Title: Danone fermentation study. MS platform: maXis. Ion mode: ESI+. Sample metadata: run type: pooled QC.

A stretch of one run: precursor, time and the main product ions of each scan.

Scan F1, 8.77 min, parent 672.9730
[87.0401,17]
[101.0844,17]
[117.0909,23]
[155.0118,17]
[157.1237,34]
[168.0706,17]
[207.1464,17]
[233.1795,34]
[235.1608,46]
[309.6762,19]
[313.2747,19]
[337.1068,67]
[337.1461,20]
[342.7611,17]
[371.2410,21]
[454.2905,17]
[532.3503,18]
[573.3630,17]
[669.4250,100]
[669.9352,61]
[670.4449,50]
[670.9831,23]

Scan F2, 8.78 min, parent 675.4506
[81.0323,5]
[87.0453,5]
[99.0799,5]
[117.0905,3]
[145.0990,3]
[157.1211,4]
[206.1461,3]
[235.1574,3]
[258.1709,2]
[264.1862,3]
[337.1055,44]
[338.1085,3]
[342.7717,2]
[351.2131,3]
[365.1361,64]
[366.1423,3]
[652.4513,4]
[672.4963,4]
[672.8978,4]
[672.9756,24]
[673.4739,16]
[675.4490,100]

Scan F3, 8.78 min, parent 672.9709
[83.0855,13]
[99.0802,18]
[157.1221,37]
[160.1194,16]
[206.1379,15]
[235.1644,21]
[264.1853,22]
[308.2439,13]
[337.0982,22]
[339.1123,15]
[365.1326,14]
[366.1418,19]
[371.2363,16]
[592.9479,15]
[631.4271,18]
[652.4345,17]
[669.4465,21]
[669.8558,18]
[669.9346,39]
[670.4379,33]
[670.9489,19]
[672.9719,100]

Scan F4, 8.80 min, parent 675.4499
[81.0316,2]
[81.0704,2]
[87.0425,3]
[99.0793,3]
[101.0990,3]
[117.0899,5]
[157.1192,10]
[206.1469,2]
[215.1586,2]
[234.0424,2]
[291.2196,2]
[331.1404,2]
[337.1039,44]
[365.1362,100]
[366.1400,15]
[505.3514,2]
[623.4169,4]
[631.3961,2]
[632.3987,3]
[672.9757,22]
[673.4745,22]
[675.4464,92]

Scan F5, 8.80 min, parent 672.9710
[99.0800,24]
[157.1241,54]
[185.0770,15]
[200.1336,31]
[264.1777,21]
[273.2089,16]
[293.2038,36]
[320.2085,16]
[323.2255,18]
[337.0985,35]
[339.0213,25]
[365.1404,25]
[371.2634,15]
[571.0612,15]
[661.4616,20]
[669.4265,100]
[669.9319,39]
[670.4199,29]
[670.4594,37]
[670.9173,35]
[671.4430,27]
[672.9680,71]

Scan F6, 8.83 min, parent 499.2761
[87.0424,12]
[101.0679,6]
[162.9030,5]
[174.0163,8]
[184.8907,6]
[191.1054,7]
[212.1446,7]
[213.2383,6]
[217.0811,5]
[241.1427,6]
[272.0561,6]
[284.8179,14]
[285.8059,9]
[302.8199,7]
[331.1115,6]
[337.0955,6]
[365.1344,11]
[457.2877,6]
[496.5708,8]
[497.3329,7]
[497.3746,9]
[499.2710,100]

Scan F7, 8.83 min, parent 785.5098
[87.0418,27]
[115.0784,11]
[139.9849,5]
[175.1110,5]
[184.0771,13]
[200.1159,5]
[269.1330,6]
[337.1064,8]
[338.1100,9]
[354.9843,5]
[387.2325,6]
[480.2792,5]
[502.2573,6]
[649.6973,8]
[751.5485,5]
[762.5143,8]
[763.5164,5]
[782.5392,8]
[783.0353,26]
[783.5385,45]
[783.8749,7]
[785.5191,100]

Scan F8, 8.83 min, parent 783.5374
[87.0442,87]
[175.1364,29]
[184.0750,22]
[190.9104,19]
[203.1245,30]
[229.1498,18]
[238.9023,21]
[261.1694,18]
[337.1089,59]
[338.0985,17]
[343.2936,18]
[365.1412,26]
[412.7714,17]
[631.4409,18]
[698.9649,18]
[762.5088,51]
[763.0220,33]
[779.5320,30]
[779.5659,22]
[780.5536,24]
[781.5558,39]
[783.5345,100]

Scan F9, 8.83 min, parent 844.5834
[117.0912,16]
[118.0894,5]
[148.1271,6]
[215.1502,6]
[337.1074,24]
[338.1125,6]
[365.1395,47]
[366.1436,11]
[367.1326,6]
[445.6512,5]
[763.4894,5]
[821.0590,8]
[825.8444,5]
[840.9140,14]
[841.2525,12]
[841.5634,12]
[841.8141,5]
[842.0806,8]
[842.2355,6]
[842.5730,10]
[842.6132,13]
[844.5808,100]

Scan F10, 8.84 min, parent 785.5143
[87.0439,17]
[117.0904,4]
[157.1219,3]
[184.0708,6]
[200.1244,3]
[203.1319,2]
[229.1475,5]
[231.1611,2]
[233.1771,5]
[258.2352,2]
[287.1839,3]
[337.1066,7]
[365.1377,4]
[762.5005,4]
[763.0118,7]
[763.5163,2]
[782.8612,3]
[783.0413,38]
[783.4491,3]
[783.5368,31]
[783.8512,2]
[785.5146,100]

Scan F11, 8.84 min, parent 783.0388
[87.0446,89]
[115.0769,13]
[117.0906,22]
[169.0870,11]
[184.0734,22]
[229.1448,16]
[233.1876,10]
[242.2889,10]
[261.1745,15]
[280.1909,16]
[313.1978,13]
[337.1040,15]
[338.1102,13]
[341.1944,16]
[360.2458,10]
[387.1954,10]
[740.0004,12]
[763.0227,23]
[763.5193,24]
[779.5315,12]
[780.5684,30]
[783.0405,100]

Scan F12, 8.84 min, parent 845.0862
[81.0317,4]
[117.0922,9]
[145.1255,4]
[215.1448,4]
[337.1040,17]
[365.1313,8]
[505.3438,4]
[666.2323,4]
[822.9082,7]
[835.0877,4]
[840.9090,5]
[841.0748,5]
[841.2346,6]
[841.5627,9]
[841.9207,6]
[842.1082,17]
[842.2369,8]
[842.6118,12]
[842.9243,4]
[843.0969,11]
[843.5842,8]
[845.0906,100]

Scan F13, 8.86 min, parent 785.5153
[87.0435,12]
[115.0739,2]
[145.0854,2]
[175.1293,2]
[203.1273,2]
[229.1412,1]
[258.1656,2]
[287.1913,2]
[365.0506,1]
[365.1361,2]
[631.4164,1]
[756.1236,2]
[762.5150,3]
[763.0153,6]
[763.5261,3]
[782.0548,1]
[782.8663,2]
[783.0411,23]
[783.4680,2]
[783.5414,26]
[783.8628,2]
[785.5162,100]

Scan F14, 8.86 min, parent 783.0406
[81.0320,8]
[87.0446,67]
[184.0700,8]
[203.1309,10]
[258.1727,8]
[287.1817,14]
[316.2011,9]
[337.0959,19]
[486.7139,10]
[647.4107,9]
[705.4399,13]
[733.4813,15]
[741.9913,8]
[762.5128,43]
[763.0278,23]
[763.4952,11]
[764.0010,9]
[779.5187,16]
[780.2463,8]
[780.5691,13]
[781.0524,8]
[783.0339,100]

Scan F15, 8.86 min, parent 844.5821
[87.0390,2]
[103.0426,2]
[117.0884,3]
[233.1814,4]
[244.1683,5]
[337.1069,10]
[338.1078,3]
[360.2498,2]
[365.1393,7]
[366.1428,3]
[390.2564,2]
[834.0792,2]
[840.8718,3]
[841.2039,2]
[841.5759,5]
[841.9057,2]
[842.1102,13]
[842.2437,3]
[842.5217,3]
[842.6053,13]
[843.0399,2]
[844.5797,100]

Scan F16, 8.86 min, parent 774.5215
[81.0311,12]
[87.0444,100]
[88.0451,7]
[99.0804,7]
[101.0949,10]
[108.0852,7]
[117.0924,13]
[145.0809,8]
[175.1332,14]
[200.1230,32]
[203.1270,17]
[204.1330,8]
[229.1417,20]
[258.1475,7]
[287.1846,14]
[337.1042,12]
[365.1330,7]
[488.2872,8]
[505.3465,7]
[771.0252,8]
[771.5424,7]
[772.0405,10]

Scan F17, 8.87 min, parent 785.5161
[81.0314,2]
[87.0437,14]
[89.0526,1]
[117.0925,2]
[157.1168,1]
[200.1256,2]
[203.1243,3]
[229.1394,2]
[258.1617,2]
[337.1125,1]
[417.2458,2]
[457.2711,1]
[476.2932,1]
[733.4826,2]
[762.5151,3]
[763.0132,5]
[763.5108,2]
[782.5488,1]
[782.9121,1]
[783.0388,29]
[783.5427,24]
[785.5141,100]

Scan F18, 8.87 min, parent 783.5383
[87.0434,59]
[99.0813,6]
[117.0902,5]
[184.0723,7]
[199.1312,5]
[200.1169,7]
[203.1318,9]
[255.1526,6]
[261.1719,7]
[287.6833,6]
[337.1048,5]
[364.8661,5]
[724.8082,7]
[733.4936,10]
[740.0187,6]
[762.5160,28]
[763.0082,24]
[763.5106,24]
[780.5610,20]
[781.0593,19]
[781.5612,10]
[783.5402,100]

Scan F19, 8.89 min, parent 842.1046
[81.0293,11]
[99.0810,16]
[115.0743,17]
[117.0922,41]
[175.1262,20]
[176.1441,11]
[215.1523,10]
[233.1782,19]
[273.1712,11]
[313.1999,18]
[337.1089,46]
[365.1375,19]
[417.2436,11]
[778.5544,12]
[784.5428,13]
[793.5226,13]
[838.5585,13]
[839.4121,17]
[839.6180,20]
[839.9233,19]
[840.1396,11]
[842.0928,100]

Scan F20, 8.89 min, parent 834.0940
[81.0307,24]
[87.0456,15]
[101.0947,26]
[115.0749,17]
[117.0903,100]
[118.0924,14]
[175.1351,94]
[176.1354,14]
[186.1244,37]
[215.1440,49]
[233.1710,38]
[244.1665,50]
[255.1597,20]
[273.1869,15]
[291.2243,17]
[292.2173,13]
[337.1077,33]
[349.2697,12]
[481.2984,12]
[661.4817,13]
[679.4619,12]
[713.4861,11]

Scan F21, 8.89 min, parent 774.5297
[81.0303,15]
[87.0437,100]
[175.1136,8]
[200.1196,40]
[203.1271,22]
[218.1532,14]
[229.1416,26]
[233.1761,12]
[256.1883,13]
[258.1633,11]
[276.2038,9]
[301.0641,10]
[316.2028,13]
[319.2148,10]
[337.1090,21]
[342.1967,10]
[417.2466,15]
[487.3275,9]
[631.4056,8]
[770.4934,9]
[772.5162,9]
[772.8649,9]

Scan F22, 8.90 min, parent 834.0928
[81.0305,14]
[99.0813,13]
[115.0777,21]
[117.0924,100]
[157.1210,17]
[175.1328,75]
[186.1225,71]
[215.1482,38]
[233.1748,66]
[244.1647,39]
[270.7090,20]
[273.1862,28]
[291.2219,19]
[299.7289,14]
[302.2011,23]
[331.2183,24]
[337.1056,26]
[447.2951,18]
[448.2970,12]
[563.3828,19]
[737.5059,15]
[738.4999,15]

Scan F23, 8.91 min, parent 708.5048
[81.0310,7]
[101.0956,5]
[117.0955,7]
[157.1230,18]
[175.1328,9]
[177.1190,7]
[206.1282,6]
[215.1552,13]
[233.1763,7]
[235.1601,6]
[264.1792,10]
[337.1042,9]
[365.1351,100]
[366.1400,18]
[429.2868,5]
[545.3741,5]
[704.9693,32]
[705.4772,19]
[705.9702,7]
[706.4666,8]
[706.5018,7]
[706.6002,6]

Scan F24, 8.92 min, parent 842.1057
[87.0443,19]
[115.0772,16]
[117.0901,36]
[175.1345,39]
[215.1435,13]
[233.1724,10]
[247.1464,9]
[302.2114,13]
[337.1071,50]
[365.1315,11]
[387.2529,8]
[389.2527,10]
[505.3353,14]
[677.4538,8]
[679.4613,9]
[777.5413,16]
[834.5953,12]
[839.2371,16]
[839.6325,10]
[839.9324,12]
[840.2795,11]
[842.1075,100]

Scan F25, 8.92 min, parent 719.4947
[81.0301,5]
[87.0505,4]
[99.0785,6]
[117.0952,4]
[118.0945,3]
[157.1194,4]
[191.1260,3]
[206.1407,13]
[215.1767,4]
[233.1736,6]
[264.1957,4]
[350.9064,3]
[371.2360,4]
[405.3308,4]
[566.9998,4]
[583.3967,7]
[594.6660,4]
[698.4713,4]
[716.1473,4]
[717.0254,16]
[717.5266,17]
[719.4927,100]

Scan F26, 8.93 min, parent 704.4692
[99.0821,17]
[106.0746,3]
[117.0928,5]
[157.1214,12]
[177.1143,4]
[188.8456,4]
[206.1434,13]
[215.1713,4]
[264.1877,6]
[292.7770,3]
[322.7312,4]
[337.1004,9]
[363.1320,4]
[365.1361,55]
[366.1414,16]
[371.2415,3]
[447.2918,3]
[682.4603,3]
[701.0300,4]
[701.9905,33]
[702.4921,19]
[704.4714,100]

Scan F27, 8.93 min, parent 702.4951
[87.0456,19]
[115.0686,19]
[117.0901,38]
[133.0865,17]
[157.1208,36]
[317.9000,20]
[337.1118,39]
[338.2238,18]
[365.1376,100]
[384.3502,21]
[409.2643,18]
[429.2857,21]
[488.3305,17]
[545.3535,19]
[675.4506,25]
[681.4738,55]
[681.9711,27]
[698.9617,61]
[699.4046,20]
[699.4579,65]
[699.7728,18]
[699.9651,21]

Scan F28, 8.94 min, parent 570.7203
[81.0296,14]
[99.0812,4]
[117.0883,14]
[215.1444,9]
[233.1726,7]
[242.8849,4]
[252.2536,5]
[274.1938,5]
[282.2824,40]
[283.2818,33]
[284.2857,11]
[285.2953,5]
[302.6732,4]
[310.3138,7]
[311.3152,16]
[312.3055,8]
[329.3401,5]
[336.9375,4]
[337.2584,4]
[567.5764,35]
[568.5751,13]
[570.7193,100]

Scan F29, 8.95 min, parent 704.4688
[99.0802,6]
[101.0653,3]
[115.0729,3]
[157.1188,9]
[175.1327,4]
[206.1409,4]
[233.0733,3]
[235.1543,3]
[264.1831,4]
[293.2010,4]
[331.2196,3]
[337.1050,3]
[365.1346,34]
[366.1364,10]
[384.3297,5]
[510.3427,3]
[585.4181,3]
[681.4763,4]
[701.9943,21]
[702.4146,4]
[702.4948,17]
[704.4669,100]

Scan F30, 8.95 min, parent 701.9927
[87.0433,15]
[99.0800,15]
[117.0873,25]
[157.1147,13]
[235.1613,21]
[311.1838,15]
[349.2660,16]
[351.2401,12]
[365.1332,57]
[425.7232,12]
[468.3178,12]
[487.3188,12]
[598.4475,14]
[681.4804,13]
[698.4444,20]
[698.8668,21]
[698.9572,77]
[699.4791,35]
[699.5244,24]
[699.9720,47]
[700.0197,33]
[701.9956,100]

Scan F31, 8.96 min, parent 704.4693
[117.0997,4]
[157.1191,11]
[159.1284,3]
[206.1358,8]
[232.9349,4]
[233.1735,4]
[235.1600,10]
[293.7191,4]
[317.0031,3]
[337.1024,12]
[354.2319,3]
[365.1339,94]
[366.1397,12]
[403.7603,3]
[405.0346,3]
[409.2645,3]
[447.3148,7]
[652.4487,3]
[681.9691,5]
[701.9923,22]
[702.4928,18]
[704.4679,100]

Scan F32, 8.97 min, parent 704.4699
[81.0286,4]
[99.0808,8]
[117.0851,3]
[157.1130,3]
[206.1359,6]
[215.1629,3]
[235.1659,4]
[264.1842,4]
[337.1076,8]
[365.1341,76]
[366.1393,17]
[366.2545,3]
[366.2897,3]
[417.2351,3]
[487.3311,3]
[563.3659,4]
[642.4473,3]
[696.5601,4]
[701.7612,4]
[701.9915,21]
[702.4926,16]
[704.4704,100]

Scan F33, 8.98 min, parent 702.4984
[81.9335,16]
[87.0421,16]
[99.0796,29]
[117.0877,13]
[157.1223,29]
[285.0172,13]
[301.1416,13]
[338.1031,11]
[355.2426,11]
[365.1353,100]
[371.2292,18]
[435.8261,18]
[454.9721,11]
[487.3231,11]
[505.3265,13]
[575.0724,13]
[633.7542,13]
[676.4731,16]
[698.9573,36]
[699.9735,29]
[700.4821,16]
[702.4929,25]

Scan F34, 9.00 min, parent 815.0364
[81.0310,2]
[87.0434,15]
[101.0758,2]
[175.1327,2]
[200.1201,4]
[272.1761,2]
[337.1065,7]
[587.5487,2]
[763.0209,2]
[763.5284,2]
[764.5172,2]
[769.0369,2]
[791.5110,4]
[792.0373,6]
[792.5318,4]
[795.5256,2]
[812.0598,22]
[812.3698,2]
[812.5573,32]
[813.0709,23]
[813.1726,2]
[815.0375,100]

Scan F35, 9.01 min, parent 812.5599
[81.0302,10]
[87.0453,41]
[229.1442,11]
[258.1264,9]
[284.1258,9]
[287.1855,8]
[337.1095,10]
[383.2639,10]
[486.3189,8]
[587.5467,9]
[623.4283,8]
[727.4707,8]
[769.0330,11]
[786.0063,9]
[791.5270,22]
[792.0313,26]
[792.5251,11]
[793.0347,14]
[809.5790,12]
[810.0869,11]
[810.6099,9]
[812.5583,100]

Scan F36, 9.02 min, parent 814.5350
[81.0298,2]
[87.0437,14]
[101.0959,2]
[117.0919,3]
[175.1330,2]
[200.1231,1]
[203.1286,4]
[229.1469,2]
[329.1937,1]
[337.1094,4]
[380.2402,2]
[475.2891,2]
[737.5118,2]
[762.9991,2]
[764.5150,2]
[791.5333,5]
[792.0322,7]
[792.5339,3]
[812.0579,31]
[812.5593,32]
[812.7432,2]
[814.5366,100]

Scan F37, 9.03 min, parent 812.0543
[81.0326,5]
[87.0436,46]
[88.0480,7]
[117.0895,8]
[157.1272,5]
[175.1315,6]
[203.1253,9]
[233.1713,9]
[255.1561,5]
[337.1014,18]
[365.1378,7]
[417.2443,6]
[475.2914,7]
[661.4443,6]
[733.9915,5]
[791.5245,15]
[792.0355,17]
[792.5311,9]
[809.5724,18]
[810.0749,19]
[810.5118,5]
[812.0547,100]

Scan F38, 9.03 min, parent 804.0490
[81.0301,11]
[87.0440,100]
[101.0959,6]
[115.0744,8]
[117.0902,30]
[145.0922,8]
[165.1622,5]
[173.1207,5]
[175.0697,5]
[175.1290,9]
[200.1212,29]
[203.1265,22]
[229.1434,13]
[258.1639,18]
[261.1693,17]
[338.1044,5]
[354.2346,7]
[359.1965,6]
[389.2260,6]
[473.2828,5]
[573.3661,6]
[708.4695,5]

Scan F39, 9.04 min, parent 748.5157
[87.0457,12]
[88.0478,10]
[117.0865,15]
[157.1238,9]
[175.1283,16]
[200.1266,8]
[218.1512,8]
[233.0852,8]
[235.1625,8]
[248.1646,6]
[323.2253,7]
[425.3174,7]
[439.3351,9]
[493.0034,7]
[668.4349,7]
[744.4976,9]
[745.1100,13]
[745.1722,10]
[745.4899,8]
[745.9916,13]
[746.5101,16]
[748.5142,100]

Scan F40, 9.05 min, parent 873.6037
[101.0719,3]
[117.0901,15]
[175.1323,5]
[313.1977,3]
[325.2312,3]
[337.1018,9]
[366.1438,4]
[389.2611,5]
[435.8236,3]
[447.2885,3]
[535.0195,3]
[583.3923,3]
[621.4341,3]
[633.1898,3]
[737.5013,3]
[785.5086,7]
[870.6276,3]
[871.1367,11]
[871.5527,3]
[871.6237,14]
[871.9710,3]
[873.6046,100]

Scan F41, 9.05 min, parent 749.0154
[87.0439,27]
[101.0975,6]
[117.0876,8]
[156.9479,6]
[157.1206,9]
[159.1458,5]
[175.1241,7]
[206.1354,7]
[233.1767,8]
[287.1943,5]
[313.2067,6]
[337.1018,10]
[365.1427,7]
[444.8361,5]
[727.9896,7]
[745.4949,5]
[746.0309,5]
[746.4586,6]
[746.5306,12]
[746.8583,5]
[747.4805,13]
[749.0169,100]

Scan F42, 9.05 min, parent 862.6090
[81.0315,11]
[99.0819,15]
[115.0733,13]
[117.0901,100]
[118.0885,15]
[123.1209,10]
[157.1234,14]
[175.1328,34]
[176.1426,11]
[186.1223,13]
[195.1478,16]
[216.1521,11]
[233.1746,47]
[234.1758,13]
[244.1725,21]
[273.1899,14]
[291.2213,19]
[311.8946,11]
[337.0997,27]
[859.6097,10]
[860.5439,11]
[860.9258,16]

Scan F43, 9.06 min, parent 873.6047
[117.0907,4]
[118.0960,2]
[131.0349,2]
[175.1332,3]
[215.1432,3]
[233.1783,3]
[284.8103,2]
[313.1842,2]
[337.1046,5]
[365.1246,4]
[438.7785,2]
[505.8591,2]
[727.9816,2]
[822.5725,2]
[862.6088,2]
[863.1235,2]
[870.6071,4]
[871.1165,22]
[871.6262,18]
[871.7554,2]
[872.0830,3]
[873.6058,100]

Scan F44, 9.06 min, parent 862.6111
[81.0316,11]
[115.0730,21]
[117.0913,100]
[157.1220,11]
[175.1310,44]
[185.1210,9]
[186.1238,8]
[215.1428,22]
[233.1759,34]
[234.1776,12]
[244.1668,26]
[302.1999,14]
[303.8326,8]
[337.1024,11]
[365.1363,11]
[367.2658,12]
[372.2374,11]
[389.2719,9]
[447.3267,9]
[621.4216,8]
[733.4783,11]
[859.0787,10]

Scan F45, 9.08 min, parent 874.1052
[81.0300,3]
[101.0969,2]
[117.0899,7]
[175.1322,7]
[207.1292,2]
[215.1485,3]
[233.1782,4]
[313.1976,2]
[337.1028,4]
[366.1335,2]
[389.2689,2]
[553.3776,2]
[619.4036,2]
[621.4165,2]
[786.0244,3]
[870.6109,2]
[871.1223,14]
[871.6246,22]
[871.9683,2]
[872.1263,12]
[872.5931,11]
[874.1021,100]

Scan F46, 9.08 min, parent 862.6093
[99.0824,11]
[117.0913,100]
[131.0356,10]
[139.0736,13]
[159.1357,12]
[175.1335,54]
[186.1230,20]
[215.1448,46]
[233.1769,15]
[244.1597,26]
[262.1966,12]
[291.2101,21]
[302.2018,11]
[331.2289,12]
[331.7289,9]
[337.1054,25]
[365.1371,11]
[389.2719,12]
[447.2896,14]
[587.5522,10]
[860.0582,11]
[860.9222,10]

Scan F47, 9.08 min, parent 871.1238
[83.0871,15]
[87.0446,14]
[117.0921,31]
[123.0610,16]
[157.0786,14]
[157.1184,18]
[175.1336,20]
[186.1319,15]
[187.1268,14]
[337.1015,29]
[338.1058,15]
[365.1336,21]
[367.2852,14]
[455.3169,14]
[505.3284,19]
[518.9484,16]
[757.8894,15]
[786.0135,19]
[786.5625,14]
[862.6165,19]
[867.6041,14]
[871.1304,100]

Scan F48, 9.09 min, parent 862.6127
[81.0316,24]
[115.0786,10]
[117.0912,100]
[157.1133,8]
[175.1332,77]
[176.1419,10]
[186.1233,41]
[215.1448,53]
[233.1736,48]
[234.1830,9]
[244.1660,64]
[273.1873,35]
[291.2088,15]
[302.2131,8]
[302.7166,14]
[331.2172,9]
[337.1049,21]
[349.2560,11]
[407.2993,8]
[487.3197,8]
[858.5828,8]
[860.9617,9]

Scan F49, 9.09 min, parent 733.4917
[81.0312,11]
[99.0810,13]
[117.0904,20]
[157.1206,23]
[175.1349,11]
[177.1179,10]
[184.0756,9]
[206.1402,9]
[215.1681,10]
[233.1772,12]
[293.2038,13]
[337.1082,17]
[351.2357,8]
[371.2519,9]
[660.5493,8]
[689.4438,10]
[710.4881,16]
[710.9940,13]
[731.0026,10]
[731.0349,10]
[731.5091,24]
[733.4901,100]

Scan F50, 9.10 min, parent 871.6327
[101.0705,13]
[103.0777,8]
[117.0921,39]
[118.0937,10]
[175.1317,14]
[189.0733,9]
[233.1737,17]
[267.1539,8]
[290.7357,8]
[302.7100,8]
[337.1038,25]
[365.1421,24]
[429.2810,9]
[445.2876,8]
[467.3220,8]
[550.1797,9]
[559.5212,8]
[602.4202,8]
[735.4681,10]
[787.0462,10]
[870.1148,9]
[871.6287,100]

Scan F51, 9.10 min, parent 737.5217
[81.0302,9]
[99.0814,14]
[101.0969,9]
[117.0868,12]
[157.1207,9]
[206.1393,19]
[264.1783,13]
[291.2084,7]
[293.2081,11]
[322.2304,7]
[337.1023,7]
[353.2516,8]
[681.9933,8]
[689.4362,15]
[733.4941,42]
[733.9887,100]
[734.4958,78]
[735.0042,23]
[735.1242,9]
[735.4515,53]
[735.4977,27]
[737.5137,10]

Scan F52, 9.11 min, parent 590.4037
[89.0631,2]
[99.0780,2]
[117.0905,10]
[175.1325,9]
[186.1303,8]
[233.1720,3]
[247.8334,3]
[255.1600,2]
[267.8455,2]
[273.1797,2]
[310.3048,6]
[312.9956,2]
[339.3292,2]
[409.2686,3]
[582.7476,3]
[587.4639,4]
[587.5481,100]
[588.3831,7]
[588.4738,4]
[588.5514,59]
[588.8827,5]
[590.4026,52]

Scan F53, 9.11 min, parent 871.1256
[81.0323,9]
[117.0938,34]
[118.0921,8]
[175.1309,23]
[186.1227,10]
[233.1741,9]
[336.7473,9]
[337.1064,14]
[365.1320,11]
[371.2284,9]
[429.2789,8]
[447.3008,9]
[485.3920,8]
[496.3439,7]
[676.4371,8]
[777.5410,9]
[785.5130,8]
[853.5736,8]
[865.8179,8]
[867.0760,8]
[869.1430,12]
[871.1242,100]

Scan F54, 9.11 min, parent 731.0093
[115.0787,26]
[117.0912,29]
[157.1252,48]
[166.1267,21]
[215.1605,39]
[224.1713,26]
[235.1603,42]
[291.2155,22]
[337.1018,27]
[365.1426,24]
[686.4465,24]
[696.2486,23]
[710.4972,26]
[727.1061,24]
[727.4751,93]
[727.9276,29]
[727.9799,57]
[728.2673,31]
[728.4611,56]
[728.5002,39]
[729.0148,37]
[731.0151,100]

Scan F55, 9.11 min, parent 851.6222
[87.0474,13]
[101.0949,15]
[115.0736,15]
[117.0912,100]
[118.0968,18]
[135.1029,13]
[137.1090,10]
[146.1116,18]
[157.1230,16]
[175.1319,92]
[176.1288,16]
[204.1555,26]
[233.1740,59]
[262.1925,16]
[337.1127,17]
[554.3688,10]
[698.0284,11]
[805.5302,13]
[807.9791,15]
[847.5862,14]
[849.5599,10]
[850.0527,12]

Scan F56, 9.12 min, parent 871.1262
[117.0900,35]
[163.0889,10]
[175.1317,32]
[215.1649,10]
[273.1886,11]
[313.2019,13]
[329.1909,8]
[337.1031,33]
[360.2544,10]
[365.1370,20]
[389.2580,13]
[409.7696,7]
[447.2937,8]
[487.3231,7]
[525.3414,7]
[545.3635,7]
[616.6135,8]
[786.0123,15]
[800.0074,7]
[868.6522,7]
[869.1123,11]
[871.1227,100]

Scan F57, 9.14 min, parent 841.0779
[87.0435,24]
[115.0768,12]
[117.0903,15]
[203.1329,19]
[258.1575,12]
[286.1934,12]
[337.1035,100]
[337.1524,11]
[340.9692,13]
[525.8591,13]
[649.4173,13]
[657.1134,11]
[669.4318,13]
[669.7990,12]
[735.4911,15]
[762.5171,12]
[778.0964,17]
[820.5640,22]
[821.5743,19]
[837.7822,12]
[839.2504,13]
[841.0724,72]

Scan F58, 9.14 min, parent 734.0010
[87.0451,12]
[88.0474,7]
[99.0816,9]
[117.0929,10]
[157.1229,21]
[175.1391,7]
[184.0708,6]
[185.8665,9]
[206.1401,7]
[235.1588,7]
[336.7306,7]
[337.1073,12]
[349.9931,7]
[584.4018,7]
[691.1630,6]
[712.9852,7]
[730.4898,10]
[731.0117,16]
[731.5247,18]
[731.9609,11]
[732.0211,18]
[733.9919,100]

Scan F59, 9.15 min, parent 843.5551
[87.0428,15]
[88.0452,2]
[117.0902,2]
[203.1329,5]
[215.1441,2]
[337.1060,15]
[338.1104,6]
[345.2174,2]
[353.8981,2]
[365.1365,2]
[677.4042,2]
[707.4439,2]
[797.5554,2]
[820.5635,2]
[821.0630,5]
[821.5443,2]
[840.8965,4]
[841.0804,24]
[841.4540,3]
[841.5775,28]
[841.9224,7]
[843.5557,100]

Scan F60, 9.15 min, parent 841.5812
[87.0436,33]
[156.9939,10]
[157.1261,12]
[203.1260,11]
[211.9852,12]
[287.1841,9]
[305.8677,9]
[307.2143,10]
[337.1025,65]
[338.1082,12]
[545.6011,9]
[707.4709,12]
[745.4863,9]
[784.5179,10]
[814.7705,11]
[820.5500,40]
[821.0494,31]
[821.5638,18]
[824.5683,10]
[838.5949,16]
[839.0948,17]
[841.5766,100]
